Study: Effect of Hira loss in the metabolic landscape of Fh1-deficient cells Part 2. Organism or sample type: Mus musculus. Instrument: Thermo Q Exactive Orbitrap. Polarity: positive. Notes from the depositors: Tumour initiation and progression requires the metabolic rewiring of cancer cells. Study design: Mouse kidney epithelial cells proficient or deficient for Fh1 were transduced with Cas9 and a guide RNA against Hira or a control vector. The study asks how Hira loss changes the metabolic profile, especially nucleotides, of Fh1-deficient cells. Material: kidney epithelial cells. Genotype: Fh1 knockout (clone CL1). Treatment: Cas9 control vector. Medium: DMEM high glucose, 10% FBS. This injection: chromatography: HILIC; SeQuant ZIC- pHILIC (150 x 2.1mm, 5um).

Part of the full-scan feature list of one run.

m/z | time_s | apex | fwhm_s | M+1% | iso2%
249.108 | 509 | 3.1e5 | 11 | - | -
149.027 | 509 | 2.7e5 | 13 | - | -
318.129 | 509 | 2.0e5 | 11 | - | -
197.089 | 510 | 6.2e5 | 14 | - | -
386.195 | 510 | 2.5e5 | 14 | - | -
274.187 | 511 | 4.4e5 | 23 | - | -
377.141 | 511 | 2.8e5 | 10 | - | -
112.076 | 511 | 1.7e5 | 16 | - | -
212.060 | 511 | 1.6e5 | 13 | - | -
129.102 | 511 | 1.5e5 | 14 | - | -
276.196 | 512 | 4.9e5 | 48 | - | -
212.132 | 512 | 1.3e5 | 16 | - | -
118.063 | 512 | 1.3e5 | 16 | - | -
98.984 | 514 | 6.3e5 | 20 | - | -
132.065 | 514 | 5.3e5 | 15 | - | -
383.217 | 514 | 3.9e5 | 72 | - | -
100.039 | 514 | 2.5e5 | 21 | - | -
99.055 | 514 | 2.1e5 | 46 | - | -
235.092 | 514 | 1.4e5 | 13 | - | -
359.203 | 514 | 1.4e5 | 14 | - | -
94.065 | 514 | 1.4e5 | 41 | - | -
114.091 | 515 | 1.2e6 | 31 | 9 | -
313.175 | 515 | 3.6e5 | 50 | 22 | -
212.078 | 515 | 2.3e5 | 11 | - | -
332.185 | 515 | 2.3e5 | 49 | - | -
503.124 | 515 | 1.9e5 | 31 | - | -
146.027 | 515 | 1.2e5 | 39 | - | -
141.113 | 516 | 5.8e5 | 76 | - | -
391.284 | 516 | 2.7e5 | 72 | - | -
158.081 | 516 | 2.3e5 | 49 | - | -
163.071 | 516 | 1.5e5 | 15 | - | -
76.039 | 516 | 1.4e5 | 18 | - | -
241.154 | 518 | 6.5e5 | 53 | 16 | -
400.244 | 520 | 6.4e5 | 74 | - | -
139.050 | 520 | 1.6e5 | 51 | - | -
582.201 | 521 | 5.3e5 | 13 | 27 | -
332.999 | 521 | 3.6e5 | 59 | - | -
279.159 | 521 | 3.3e5 | 58 | - | -
123.055 | 521 | 3.2e5 | 59 | - | -
246.181 | 521 | 2.1e5 | 33 | - | -
197.103 | 523 | 7.2e5 | 20 | 11 | -
371.113 | 523 | 6.4e5 | 14 | 20 | -
88.076 | 524 | 6.4e5 | 25 | - | -
122.081 | 524 | 4.8e5 | 26 | - | -
347.170 | 524 | 2.5e5 | 54 | - | -
109.076 | 524 | 1.2e5 | 35 | - | -
315.158 | 526 | 1.4e6 | 46 | - | -
90.055 | 526 | 1.2e6 | 10 | - | -
98.984 | 526 | 7.4e5 | 18 | - | -
116.071 | 526 | 5.3e5 | 41 | - | -
136.062 | 526 | 5.0e5 | 72 | - | -
247.129 | 526 | 4.3e5 | 15 | - | -
786.164 | 526 | 4.0e5 | 16 | 37 | -
344.034 | 526 | 2.1e5 | 58 | - | -
212.182 | 526 | 2.0e5 | 18 | - | -
200.172 | 526 | 1.7e5 | 70 | - | -
130.159 | 526 | 1.6e5 | 26 | - | -
125.107 | 526 | 1.6e5 | 48 | - | -
128.071 | 526 | 1.5e5 | 54 | - | -
183.102 | 526 | 1.5e5 | 40 | - | -
172.133 | 526 | 1.3e5 | 33 | - | -
537.166 | 526 | 1.3e5 | 26 | - | -
79.021 | 528 | 9.7e5 | 55 | - | -
88.076 | 528 | 6.5e5 | 13 | - | -
120.065 | 529 | 3.1e5 | 33 | - | -
322.154 | 529 | 1.6e5 | 45 | - | -
204.098 | 530 | 4.8e5 | 18 | - | -
257.149 | 530 | 3.7e5 | 55 | - | -
440.206 | 530 | 1.7e5 | 45 | - | -
86.060 | 531 | 6.3e5 | 29 | - | -
425.178 | 531 | 1.5e5 | 40 | - | -
247.058 | 533 | 1.1e6 | 14 | 8 | -
269.039 | 533 | 3.7e5 | 13 | - | -
480.127 | 533 | 2.6e5 | 13 | - | -
270.119 | 533 | 1.3e5 | 11 | - | -
656.252 | 534 | 5.7e5 | 44 | - | -
95.060 | 534 | 3.1e5 | 45 | - | -
127.087 | 534 | 1.8e5 | 56 | - | -
486.281 | 534 | 1.8e5 | 41 | - | -
427.154 | 534 | 1.7e5 | 28 | - | -
391.174 | 534 | 1.6e5 | 14 | - | -
122.081 | 535 | 5.5e5 | 28 | - | -
163.053 | 535 | 2.0e5 | 53 | - | -
316.162 | 535 | 2.0e5 | 38 | - | -
112.087 | 535 | 1.9e5 | 50 | - | -
100.112 | 535 | 1.8e5 | 54 | - | -
425.214 | 535 | 1.6e5 | 36 | - | -
114.091 | 536 | 1.2e6 | 10 | - | -
86.060 | 536 | 7.2e5 | 6 | - | -
98.984 | 536 | 7.0e5 | 6 | - | -
171.076 | 536 | 5.7e5 | 20 | - | -
134.081 | 536 | 5.4e5 | 9 | - | -
189.100 | 536 | 2.0e5 | 19 | - | -
506.296 | 536 | 1.9e5 | 36 | - | -
467.180 | 536 | 1.7e5 | 13 | - | -
86.096 | 536 | 1.5e5 | 45 | - | -
432.068 | 536 | 1.2e5 | 29 | - | -
477.310 | 536 | 1.2e5 | 44 | - | -
180.087 | 538 | 1.3e6 | 14 | 7 | -
256.093 | 538 | 1.1e6 | 11 | 14 | -
